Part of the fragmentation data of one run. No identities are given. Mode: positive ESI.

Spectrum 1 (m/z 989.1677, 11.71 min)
989.164 <999>; 987.202 <39>; 986.688 <31>; 881.592 <22>; 765.490 <28>; 649.406 <22>

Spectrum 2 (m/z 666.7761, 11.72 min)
666.771 <999>; 663.463 <20>; 662.580 <22>; 652.441 <38>; 652.106 <37>; 651.779 <73>; 651.435 <36>; 621.420 <32>; 563.374 <34>; 539.348 <25>; 525.351 <24>; 505.333 <39>; 496.831 <21>; 475.282 <27>; 467.829 <24>; 467.311 <26>; 452.282 <23>; 447.296 <34>; 438.290 <56>; 389.254 <21>; 117.090 <23>

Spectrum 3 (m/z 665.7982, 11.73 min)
663.416 <437>; 652.100 <639>; 651.766 <999>; 621.423 <716>; 563.379 <558>; 533.325 <347>; 505.337 <405>; 496.327 <720>; 475.282 <347>; 467.814 <468>; 467.312 <724>; 447.299 <549>; 438.788 <347>; 438.281 <828>; 423.259 <526>; 409.267 <540>; 380.250 <716>; 365.222 <419>; 351.225 <387>; 342.217 <387>

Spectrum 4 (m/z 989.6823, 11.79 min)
989.684 <999>; 989.166 <539>; 988.665 <469>

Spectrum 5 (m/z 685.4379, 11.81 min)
685.438 <999>; 683.429 <6>

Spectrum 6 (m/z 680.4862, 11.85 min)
678.413 <260>; 677.413 <999>; 677.124 <185>; 607.388 <195>; 551.330 <298>; 495.265 <347>

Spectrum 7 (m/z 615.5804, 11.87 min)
615.582 <999>; 615.469 <20>

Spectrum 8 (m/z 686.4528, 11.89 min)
686.453 <999>; 684.439 <19>; 683.936 <17>; 683.441 <64>; 671.795 <39>; 671.127 <52>; 670.775 <48>; 533.335 <18>; 481.813 <21>; 423.272 <29>

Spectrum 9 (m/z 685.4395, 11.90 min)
685.440 <999>; 671.458 <84>; 671.115 <149>; 670.779 <114>; 649.410 <64>; 510.334 <52>

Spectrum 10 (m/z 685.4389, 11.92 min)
685.439 <999>; 683.437 <112>; 671.789 <60>; 671.458 <104>; 671.123 <189>; 670.784 <224>; 662.804 <57>; 649.423 <68>; 621.405 <57>; 475.293 <64>; 452.284 <70>; 409.268 <52>

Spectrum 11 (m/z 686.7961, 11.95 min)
686.798 <999>; 683.440 <12>; 671.448 <15>; 671.116 <26>; 670.782 <57>; 559.521 <14>; 510.320 <12>; 438.282 <13>; 423.262 <16>; 409.268 <16>; 394.242 <12>; 341.199 <11>

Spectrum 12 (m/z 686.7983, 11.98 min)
686.799 <999>; 671.793 <11>; 671.123 <33>; 670.787 <24>; 621.426 <10>; 563.380 <11>; 554.370 <11>; 533.329 <10>; 510.328 <9>; 505.344 <10>; 481.305 <11>; 475.282 <10>; 467.318 <11>; 447.293 <16>; 438.290 <21>; 423.263 <14>; 417.256 <14>; 409.271 <12>; 380.748 <13>; 313.203 <21>

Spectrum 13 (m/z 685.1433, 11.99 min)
683.443 <878>; 671.789 <607>; 671.452 <563>; 671.118 <900>; 670.777 <999>; 621.421 <475>; 564.381 <436>; 525.352 <646>; 505.339 <442>; 467.810 <778>; 467.305 <729>; 447.286 <431>; 409.776 <491>; 380.251 <469>; 365.225 <607>; 117.092 <530>

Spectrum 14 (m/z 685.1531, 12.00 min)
683.445 <625>; 683.364 <417>; 680.473 <540>; 671.451 <615>; 671.119 <678>; 670.784 <625>; 533.324 <438>; 525.352 <427>; 467.304 <438>; 447.290 <999>; 438.296 <780>; 389.254 <604>; 351.734 <454>; 186.125 <695>

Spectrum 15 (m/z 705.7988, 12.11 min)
705.804 <999>; 690.801 <57>; 690.459 <54>; 690.131 <114>; 687.477 <49>; 687.146 <97>; 686.801 <78>; 475.288 <57>; 423.270 <45>

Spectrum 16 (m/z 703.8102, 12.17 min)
690.794 <519>; 690.463 <947>; 690.122 <999>; 452.284 <313>; 394.243 <357>

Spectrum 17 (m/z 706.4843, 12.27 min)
706.485 <999>; 691.135 <18>; 690.791 <28>; 447.295 <19>

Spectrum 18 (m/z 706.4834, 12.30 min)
706.483 <999>; 621.426 <14>; 554.376 <18>; 467.814 <15>; 447.294 <13>; 438.296 <17>; 423.252 <14>; 247.201 <13>

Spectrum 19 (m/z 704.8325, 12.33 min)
690.463 <475>; 496.328 <999>; 467.309 <751>; 409.268 <541>

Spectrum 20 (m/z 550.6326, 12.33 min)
550.629 <999>

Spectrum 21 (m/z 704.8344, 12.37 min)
621.413 <837>; 503.317 <627>; 467.310 <968>; 438.290 <999>; 409.775 <596>; 409.274 <713>; 313.200 <689>

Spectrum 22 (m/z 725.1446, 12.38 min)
725.150 <999>; 721.471 <60>; 706.816 <155>; 706.488 <92>; 706.147 <102>; 704.467 <51>; 685.437 <167>; 661.532 <78>; 365.221 <49>

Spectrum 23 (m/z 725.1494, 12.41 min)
725.147 <999>; 709.809 <48>; 709.486 <38>; 707.511 <33>; 707.169 <42>; 706.811 <45>; 706.490 <85>; 706.152 <76>; 685.443 <88>; 661.535 <109>; 87.046 <34>

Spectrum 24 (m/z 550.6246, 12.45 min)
550.632 <999>

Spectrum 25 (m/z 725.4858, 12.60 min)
709.476 <322>; 694.143 <233>; 685.433 <572>; 661.538 <999>

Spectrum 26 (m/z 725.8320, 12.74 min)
725.830 <999>; 686.445 <27>; 685.439 <39>; 447.293 <16>

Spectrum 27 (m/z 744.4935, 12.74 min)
744.497 <999>; 728.829 <49>; 726.493 <48>; 725.837 <95>; 725.501 <91>

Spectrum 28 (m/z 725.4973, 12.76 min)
725.498 <999>; 685.439 <56>; 661.532 <25>

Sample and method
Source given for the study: food fermentation metagenome
MS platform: maXis
Preparation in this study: Standard ethanol extraction; C18 reversed-phase UHPLC on a Bruker maXis Impact, positive polarity LC-MS/MS.
Material: washed cheese
Food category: Cheese_cow_semi_hard_or_soft
Extract: ethanol
Method: C18 RP-UHPLC, positive, maXis Impact
Project: GFOP - Food - Plate7 cheese
Keywords: Global FoodOmics Food cheese untargeted
